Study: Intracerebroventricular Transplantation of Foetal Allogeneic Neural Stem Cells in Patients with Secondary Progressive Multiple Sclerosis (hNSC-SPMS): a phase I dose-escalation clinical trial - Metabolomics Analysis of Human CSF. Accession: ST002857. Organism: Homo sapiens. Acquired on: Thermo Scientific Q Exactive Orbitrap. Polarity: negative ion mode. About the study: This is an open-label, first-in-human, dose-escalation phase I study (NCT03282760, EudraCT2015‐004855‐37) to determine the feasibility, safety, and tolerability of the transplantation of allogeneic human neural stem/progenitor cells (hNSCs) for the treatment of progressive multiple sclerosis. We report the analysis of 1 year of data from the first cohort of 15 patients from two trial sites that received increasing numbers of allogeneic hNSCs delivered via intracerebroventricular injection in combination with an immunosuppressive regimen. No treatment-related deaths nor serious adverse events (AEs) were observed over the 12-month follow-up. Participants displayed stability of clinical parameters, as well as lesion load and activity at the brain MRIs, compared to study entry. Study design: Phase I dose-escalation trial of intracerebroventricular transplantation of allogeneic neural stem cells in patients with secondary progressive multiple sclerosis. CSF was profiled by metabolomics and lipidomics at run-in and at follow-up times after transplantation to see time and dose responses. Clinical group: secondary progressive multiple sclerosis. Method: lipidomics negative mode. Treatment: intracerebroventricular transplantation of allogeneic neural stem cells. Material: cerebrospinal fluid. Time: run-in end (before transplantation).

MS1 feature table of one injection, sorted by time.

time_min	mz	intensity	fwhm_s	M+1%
0.55	238.156	2.2e4	41	-
0.55	136.051	2.0e4	41	-
0.55	204.940	1.3e4	32	-
0.55	478.974	1.2e4	3	-
0.55	263.140	1.2e4	9	-
0.55	173.092	1.1e4	32	-
0.55	226.029	1.1e4	9	-
0.55	214.109	1.1e4	29	-
0.55	219.088	1.1e4	3	-
0.55	217.098	1.0e4	4	-
0.56	143.990	1.8e4	26	-
0.56	227.022	1.3e4	10	-
0.56	291.147	1.1e4	24	-
0.56	282.146	1.1e4	4	-
0.57	179.082	4.5e4	60	-
0.57	134.035	1.7e4	51	-
0.57	293.176	1.4e4	5	-
0.57	293.162	1.2e4	29	-
0.57	532.983	1.1e4	4	-
0.58	403.189	5.3e4	6	29
0.58	181.035	2.2e4	12	-
0.58	281.249	1.0e4	5	-
0.58	272.141	1.0e4	25	-
0.58	257.240	9.5e3	3	-
0.58	221.067	9.3e3	3	-
0.58	320.198	8.9e3	8	-
0.58	146.024	8.6e3	3	-
0.58	223.376	1.3e4	6	-
0.58	262.120	1.0e4	5	-
0.59	213.124	2.2e4	49	-
0.59	290.152	1.1e4	29	-
0.60	184.108	1.4e4	42	-
0.60	233.141	1.1e4	30	-
0.60	324.193	8.5e3	5	-
0.60	150.055	1.7e4	39	-
0.60	191.101	9.9e3	5	-
0.62	258.136	1.4e4	29	-
0.62	170.072	1.0e4	25	-
0.62	163.050	9.9e3	3	-
0.62	244.155	9.3e3	4	-
0.62	286.934	8.2e3	3	-
0.63	130.040	3.4e4	56	-
0.63	185.129	1.2e4	40	-
0.63	242.140	1.1e4	8	-
0.63	218.104	9.7e3	2	-
0.63	187.098	8.5e3	6	-
0.63	307.178	8.3e3	2	-
0.63	183.067	9.6e3	5	-
0.63	227.041	9.1e3	6	-
0.63	571.112	8.8e3	4	-
0.64	296.162	1.2e4	34	-
0.65	271.167	9.9e3	11	-
0.65	137.035	9.5e3	9	-
0.65	179.101	1.8e4	55	-
0.65	178.087	1.3e4	42	-
0.65	133.076	8.6e3	5	-
0.65	190.062	8.5e3	5	-
0.66	147.055	3.2e4	57	-
0.66	235.109	1.4e4	35	-
0.66	249.125	1.3e4	30	-
0.66	203.904	1.1e4	4	-
0.66	207.077	9.3e3	15	-
0.67	194.118	1.0e4	9	-
0.67	257.141	1.1e4	12	-
0.67	199.098	8.4e3	5	-
0.68	161.071	3.2e4	60	-
0.68	282.146	1.1e4	8	-
0.68	209.104	1.1e4	25	-
0.68	163.050	9.5e3	4	-
0.68	253.120	8.9e3	7	-
0.69	221.093	1.0e4	7	-
0.69	135.044	8.4e3	6	-
0.69	207.113	5.5e4	96	-
0.69	168.113	1.8e4	45	-
0.69	165.085	1.1e4	18	-
0.69	294.146	1.1e4	15	-
0.69	146.081	1.0e4	31	-
0.69	182.118	9.9e3	6	-
0.69	198.077	9.7e3	10	-
0.69	466.111	8.2e3	5	-
0.70	165.077	1.1e4	22	-
0.70	191.101	9.0e3	3	-
0.71	288.147	1.0e4	18	-
0.71	288.182	9.0e3	5	-
0.72	281.151	1.3e4	30	-
0.72	571.112	9.7e3	3	-
0.72	189.124	8.2e3	6	-
0.72	229.119	7.7e3	2	-
0.72	156.894	5.1e4	50	-
0.72	214.098	2.2e4	42	-
0.72	264.952	1.8e4	37	-
0.72	314.163	8.1e3	4	-
0.73	257.240	1.0e4	26	-
0.73	374.046	9.7e3	7	-
0.73	246.939	9.2e3	9	-
0.73	281.187	9.0e3	3	-
0.73	238.990	8.9e3	5	-
0.73	274.131	8.8e3	8	-
0.73	271.120	8.6e3	6	-
0.74	145.051	1.8e4	36	-
